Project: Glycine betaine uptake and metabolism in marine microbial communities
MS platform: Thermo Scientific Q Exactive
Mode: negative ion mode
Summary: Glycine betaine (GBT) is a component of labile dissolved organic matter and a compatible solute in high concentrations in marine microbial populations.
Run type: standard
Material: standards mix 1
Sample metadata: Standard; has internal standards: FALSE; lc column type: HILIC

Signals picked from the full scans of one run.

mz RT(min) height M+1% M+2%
137.0347 17.91 1.5e5 - -
138.0188 17.92 1.1e5 - -
256.9470 17.92 9.3e4 - -
214.0803 17.94 1.1e5 - -
103.9979 17.94 1.1e5 - -
99.9248 17.94 1.1e5 - -
129.0548 17.95 1.8e5 - -
61.0270 17.98 3.8e5 - -
139.9373 17.98 1.3e5 - -
213.0728 18.00 1.4e5 - -
60.9571 18.02 2.6e5 - -
339.9047 18.02 2.1e5 - -
174.9650 18.02 1.6e5 - -
143.0705 18.02 1.0e5 - -
190.9745 18.03 1.4e5 - -
63.9995 18.05 1.5e5 - -
331.0004 18.05 1.2e5 - -
212.9625 18.06 1.3e5 - -
145.0974 18.08 4.1e5 - -
133.9841 18.09 1.6e5 - -
96.9686 18.11 1.1e5 - -
134.9810 18.11 9.5e4 - -
60.9800 18.14 3.8e5 - -
168.9605 18.14 1.6e5 - -
145.0511 18.17 6.6e5 - -
82.0399 18.17 2.2e5 - -
110.0349 18.17 2.2e5 - -
136.0507 18.19 5.0e5 - -
138.0664 18.19 2.0e5 - -
177.0776 18.19 1.3e5 - -
60.9669 18.20 5.0e5 - -
192.9630 18.22 1.2e5 - -
109.9410 18.25 3.3e5 - -
116.9334 18.25 1.6e5 - -
114.9352 18.26 3.2e5 - -
60.9571 18.26 2.7e5 - -
60.9741 18.26 2.3e5 - -
206.9522 18.26 1.1e5 - -
215.0739 18.26 1.0e5 - -
61.0171 18.28 5.5e5 - -
96.0080 18.28 1.7e5 - -
133.9841 18.28 1.7e5 - -
213.0728 18.28 1.6e5 - -
87.0188 18.28 1.2e5 - -
111.9364 18.30 1.7e5 - -
190.9745 18.30 1.4e5 - -
60.9566 18.31 3.7e5 - -
143.0705 18.33 1.6e5 - -
61.0270 18.34 3.4e5 - -
138.0188 18.34 1.4e5 - -
60.9671 18.36 5.5e5 - -
171.1384 18.36 1.9e5 - -
131.0353 18.39 5.3e5 - -
121.0509 18.40 6.6e5 - -
118.0400 18.40 6.3e5 - -
81.0446 18.40 6.2e5 - -
130.0401 18.40 5.9e5 - -
95.0240 18.40 5.8e5 - -
150.0665 18.40 5.7e5 - -
123.0553 18.40 5.3e5 - -
133.0510 18.40 4.9e5 - -
107.0240 18.40 4.8e5 - -
124.0506 18.40 4.7e5 - -
65.9973 18.40 4.7e5 - -
110.0349 18.40 4.5e5 - -
162.0666 18.40 4.2e5 - -
108.0193 18.40 4.1e5 - -
175.0619 18.40 4.0e5 - -
125.0347 18.40 3.9e5 - -
147.0667 18.40 3.8e5 - -
99.0189 18.40 3.8e5 - -
111.0553 18.40 3.7e5 - -
121.0397 18.40 3.6e5 - -
149.0461 18.40 3.3e5 - -
97.0397 18.40 3.1e5 - -
137.0347 18.40 3.1e5 - -
186.0780 18.40 3.0e5 - -
111.0189 18.40 2.9e5 - -
177.0776 18.40 2.8e5 - -
164.0459 18.40 2.8e5 - -
161.0461 18.40 2.6e5 - -
173.0825 18.40 2.6e5 - -
146.0351 18.40 2.5e5 - -
190.0730 18.40 2.3e5 - -
144.0559 18.40 2.3e5 - -
184.0623 18.40 2.2e5 - -
174.9648 18.40 1.6e5 - -
165.0773 18.40 1.6e5 - -
140.0457 18.40 1.5e5 - -
210.0591 18.40 1.4e5 - -
134.9847 18.40 1.1e5 - -
111.9364 18.40 1.0e5 - -
72.0079 18.42 1.7e5 - -
157.0512 18.44 4.9e5 - -
82.0399 18.44 3.6e5 - -
93.0083 18.44 3.6e5 - -
90.0086 18.44 3.4e5 - -
138.0663 18.44 3.3e5 - -
187.0620 18.44 3.2e5 - -
189.0777 18.44 3.2e5 - -
202.0731 18.44 2.7e5 - -
146.0714 18.44 2.4e5 - -
160.0509 18.44 2.4e5 - -
133.0398 18.44 2.2e5 - -
172.0622 18.44 2.2e5 - -
116.0244 18.44 1.9e5 - -
152.0457 18.44 1.9e5 - -
119.0241 18.44 1.9e5 - -
192.9758 18.44 1.5e5 - -
85.0284 18.44 1.4e5 - -
185.0826 18.44 1.3e5 - -
158.0464 18.44 1.0e5 - -
159.0668 18.45 5.1e5 - -
238.9487 18.45 1.6e5 - -
71.0127 18.45 1.2e5 - -
60.8696 18.48 5.8e5 - -
112.9982 18.50 1.3e5 - -
199.1699 18.50 1.3e5 - -
171.0669 18.54 4.9e5 - -
60.9672 18.58 4.5e5 - -
198.0781 18.58 2.0e5 - -
226.0543 18.58 1.7e5 - -
89.0232 18.59 1.1e5 - -
100.0393 18.59 1.1e5 - -
61.0270 18.61 3.5e5 - -
90.0086 18.61 3.0e5 - -
146.0351 18.61 1.8e5 - -
216.0890 18.61 1.5e5 - -
228.0889 18.61 1.3e5 - -
60.9788 18.62 2.2e5 - -
174.9649 18.62 1.6e5 - -
143.0706 18.62 9.9e4 - -
92.0243 18.65 6.0e5 - -
66.0086 18.65 4.2e5 - -
108.0193 18.65 3.6e5 - -
65.9973 18.65 3.3e5 - -
131.0817 18.65 1.9e5 - -
116.0244 18.65 1.8e5 - -
152.0458 18.65 1.6e5 - -
110.0431 18.65 1.2e5 - -
115.0754 18.67 3.7e5 - -
61.0359 18.68 2.6e5 - -
60.9566 18.70 3.5e5 - -
166.0615 18.70 1.6e5 - -
133.9841 18.70 1.1e5 - -
214.0806 18.70 1.1e5 - -
256.9468 18.70 9.3e4 - -
173.1038 18.72 6.5e5 - -
60.9568 18.72 3.3e5 - -
111.9364 18.72 1.4e5 - -
96.0556 18.72 1.4e5 - -
113.0346 18.73 1.5e5 - -
180.9888 18.73 1.1e5 - -
190.9745 18.73 1.0e5 - -
145.0974 18.75 1.5e5 - -
69.0082 18.75 1.4e5 - -
87.0188 18.75 1.4e5 - -
61.0053 18.76 2.4e5 - -
137.0347 18.76 2.1e5 - -
172.0623 18.76 1.9e5 - -
152.9828 18.78 5.3e5 - -
215.0740 18.78 1.5e5 - -
192.9631 18.81 1.3e5 - -
72.0079 18.84 1.4e5 - -
227.9872 18.89 2.4e5 - -
138.0188 18.89 1.8e5 - -
61.0271 18.90 3.3e5 - -
159.0669 18.92 5.2e5 - -
150.0665 18.92 4.5e5 - -
133.0511 18.92 3.7e5 - -
65.9973 18.92 3.2e5 - -
138.0664 18.92 3.1e5 - -
90.0086 18.92 2.7e5 - -
114.0186 18.92 2.5e5 - -
190.0729 18.92 1.8e5 - -
173.0827 18.92 1.3e5 - -
66.0086 18.93 6.8e5 - -
95.0240 18.93 5.1e5 - -
107.0240 18.93 4.7e5 - -
175.0620 18.93 4.3e5 - -
123.0554 18.93 3.9e5 - -
108.0192 18.93 3.7e5 - -
110.0349 18.93 3.5e5 - -
166.0615 18.93 2.9e5 - -
137.0347 18.93 2.8e5 - -
94.0287 18.93 2.2e5 - -
111.0190 18.93 2.2e5 - -
76.9869 18.93 1.6e5 - -
60.9743 18.93 1.6e5 - -
143.0704 18.93 1.5e5 - -
110.0431 18.93 1.2e5 - -
139.0504 18.93 1.1e5 - -
190.9745 18.95 9.3e4 - -
210.0595 18.96 1.2e5 - -
61.0024 18.98 5.8e5 - -
61.0270 18.98 3.4e5 - -
60.9786 18.98 2.5e5 - -
69.0082 18.98 1.9e5 - -
160.0620 18.98 1.0e5 - -
63.9995 19.00 1.9e5 - -
174.9649 19.00 1.5e5 - -
134.9810 19.00 1.1e5 - -
130.0401 19.01 5.0e5 - -
107.0434 19.01 5.0e5 - -
131.0353 19.01 4.9e5 - -
157.0512 19.01 4.9e5 - -
61.0359 19.01 3.0e5 - -
152.0458 19.01 2.4e5 - -
160.0509 19.01 2.2e5 - -
146.0715 19.01 2.1e5 - -
80.0105 19.01 1.8e5 - -
184.0623 19.01 1.6e5 - -
84.0079 19.03 2.0e5 - -
116.0244 19.03 1.5e5 - -
100.0393 19.03 1.3e5 - -
116.9334 19.04 1.9e5 - -
112.9982 19.04 1.4e5 - -
60.9670 19.06 5.5e5 - -
61.0170 19.06 5.4e5 - -
227.9903 19.06 2.1e5 - -
134.9846 19.06 1.6e5 - -
113.0346 19.07 2.1e5 - -
61.0083 19.07 1.7e5 - -
119.0241 19.07 1.5e5 - -
96.9687 19.07 1.0e5 - -
60.9797 19.09 4.8e5 - -
60.9813 19.09 3.7e5 - -
61.0037 19.09 3.0e5 - -
238.9488 19.09 1.7e5 - -
61.0100 19.12 1.7e5 - -
60.9732 19.12 1.5e5 - -
246.9299 19.12 1.0e5 - -
339.9048 19.15 1.2e5 - -
61.0271 19.18 3.7e5 - -
158.0075 19.21 2.7e5 - -
252.9554 19.21 1.5e5 - -
90.0087 19.23 5.3e5 - -
190.0730 19.23 2.2e5 - -
134.0715 19.23 1.8e5 - -
171.1021 19.23 1.3e5 - -
85.0284 19.24 1.5e5 - -
168.9604 19.26 2.2e5 - -
133.0398 19.28 2.0e5 - -
198.0781 19.28 1.9e5 - -
194.9645 19.28 1.2e5 - -
113.0346 19.29 2.3e5 - -
213.0728 19.31 1.7e5 - -
171.1385 19.31 1.4e5 - -
72.0079 19.32 2.0e5 - -
87.0188 19.34 1.5e5 - -
192.9631 19.34 1.3e5 - -
215.0739 19.34 1.3e5 - -
134.9720 19.34 1.2e5 - -
111.9365 19.34 1.1e5 - -
94.0287 19.35 1.3e5 - -
171.0669 19.37 6.0e5 - -
146.0716 19.37 1.6e5 - -
173.0463 19.40 2.2e5 - -
210.0593 19.40 1.3e5 - -
272.9492 19.40 1.1e5 - -
60.9739 19.42 2.0e5 - -
112.9982 19.42 1.6e5 - -
143.0705 19.42 1.4e5 - -
156.9423 19.43 2.0e5 - -
138.0188 19.43 1.2e5 - -
61.0170 19.49 2.9e5 - -
216.0890 19.49 1.6e5 - -
150.0665 19.51 6.7e5 - -
95.0240 19.51 6.5e5 - -
107.0240 19.51 6.2e5 - -
110.0349 19.51 5.2e5 - -
123.0554 19.51 5.0e5 - -
65.9973 19.51 5.0e5 - -
138.0664 19.51 4.5e5 - -
125.0347 19.51 4.5e5 - -
108.0193 19.51 4.4e5 - -
162.0666 19.51 4.2e5 - -
99.0189 19.51 3.8e5 - -
97.0396 19.51 3.7e5 - -
121.0397 19.51 3.6e5 - -
152.0457 19.51 3.2e5 - -
111.0189 19.51 2.9e5 - -
166.0615 19.51 2.7e5 - -
164.0458 19.51 2.6e5 - -
144.0559 19.51 2.5e5 - -
119.0241 19.51 2.3e5 - -
76.9869 19.51 2.2e5 - -
116.0244 19.51 2.2e5 - -
76.0028 19.51 2.2e5 - -
146.0351 19.51 2.1e5 - -
150.0301 19.51 2.1e5 - -
161.0461 19.51 2.1e5 - -
138.0300 19.51 2.0e5 - -
172.0622 19.51 2.0e5 - -
96.0557 19.51 1.9e5 - -
140.0457 19.51 1.9e5 - -
123.0190 19.51 1.8e5 - -
201.0778 19.51 1.7e5 - -
165.0774 19.51 1.6e5 - -
104.0243 19.51 1.6e5 - -
139.0504 19.51 1.5e5 - -
190.0730 19.51 1.4e5 - -
131.0354 19.53 6.6e5 - -
98.0236 19.53 6.4e5 - -
133.0510 19.53 4.6e5 - -
130.0401 19.53 4.4e5 - -
157.0512 19.53 3.9e5 - -
61.9985 19.56 2.1e5 - -
63.9995 19.56 1.9e5 - -
60.9785 19.57 2.5e5 - -
154.9715 19.59 2.7e5 - -
168.9605 19.59 1.7e5 - -
60.9802 19.60 2.4e5 - -
157.0862 19.60 1.2e5 - -
100.0029 19.62 1.8e5 - -
89.0233 19.62 1.4e5 - -
198.0781 19.65 2.5e5 - -
146.0715 19.65 2.5e5 - -
146.0351 19.65 2.0e5 - -
135.0555 19.65 1.6e5 - -
191.0570 19.65 1.5e5 - -
150.0301 19.65 1.3e5 - -
72.0079 19.67 1.6e5 - -
87.0188 19.67 1.5e5 - -
120.0193 19.67 1.3e5 - -
173.0462 19.68 2.2e5 - -
67.0290 19.68 1.9e5 - -
192.9757 19.68 1.6e5 - -
85.0283 19.68 1.4e5 - -
60.8696 19.70 6.4e5 - -
72.9919 19.70 2.0e5 - -
133.0592 19.70 1.8e5 - -
216.0889 19.70 1.7e5 - -
101.0345 19.70 1.1e5 - -
93.0083 19.71 2.7e5 - -
61.0359 19.71 2.5e5 - -
190.0730 19.71 1.9e5 - -
113.0346 19.71 1.7e5 - -
69.0082 19.71 1.6e5 - -
161.0461 19.71 1.5e5 - -
98.0349 19.71 1.2e5 - -
178.0616 19.71 9.5e4 - -
228.0889 19.71 7.5e4 - -
105.0447 19.73 5.8e5 - -
124.0506 19.73 3.2e5 - -
160.0509 19.73 2.2e5 - -
168.9604 19.73 1.5e5 - -
138.0299 19.73 1.4e5 - -
166.0616 19.74 1.9e5 - -
94.0287 19.74 1.5e5 - -
60.9744 19.74 1.4e5 - -
61.0099 19.76 2.2e5 - -
191.0934 19.77 1.3e5 - -
134.0715 19.79 1.7e5 - -
194.9643 19.79 1.2e5 - -
60.9568 19.81 3.7e5 - -
112.9982 19.84 1.0e5 - -
331.0004 19.84 9.8e4 - -
238.9487 19.85 1.6e5 - -
96.0556 19.85 1.1e5 - -
61.0271 19.87 3.3e5 - -
61.0047 19.87 2.6e5 - -
174.9649 19.87 1.3e5 - -
133.9842 19.87 1.2e5 - -
138.0188 19.87 1.2e5 - -
165.0187 19.88 1.6e5 - -
298.9407 19.88 1.2e5 - -
61.0094 19.90 1.8e5 - -
63.9995 19.92 1.8e5 - -
200.9570 19.92 1.7e5 - -
61.0083 19.93 1.8e5 - -
66.0086 19.96 4.0e5 - -
227.9878 19.96 2.1e5 - -
127.0503 19.96 1.6e5 - -
115.0390 19.98 2.9e5 - -
60.9733 19.98 2.1e5 - -
94.0287 19.99 1.9e5 - -
152.0458 19.99 1.5e5 - -
118.0400 20.01 5.6e5 - -
61.0268 20.01 3.0e5 - -
201.0778 20.01 1.7e5 - -
123.0189 20.01 1.3e5 - -
110.0236 20.01 1.1e5 - -
210.0594 20.01 1.0e5 - -
60.9781 20.02 2.5e5 - -
199.1699 20.02 1.7e5 - -
331.0004 20.02 1.4e5 - -
60.9669 20.04 4.5e5 - -
171.1384 20.06 1.6e5 - -
214.0805 20.06 1.1e5 - -
143.0704 20.09 1.1e5 - -
140.0456 20.10 2.0e5 - -
102.0550 20.10 1.3e5 - -
87.0188 20.12 1.6e5 - -
76.0028 20.15 2.2e5 - -
94.0036 20.15 2.1e5 - -
108.0556 20.15 1.3e5 - -
121.0397 20.17 4.3e5 - -
228.0890 20.17 2.6e5 - -
84.0192 20.17 2.3e5 - -
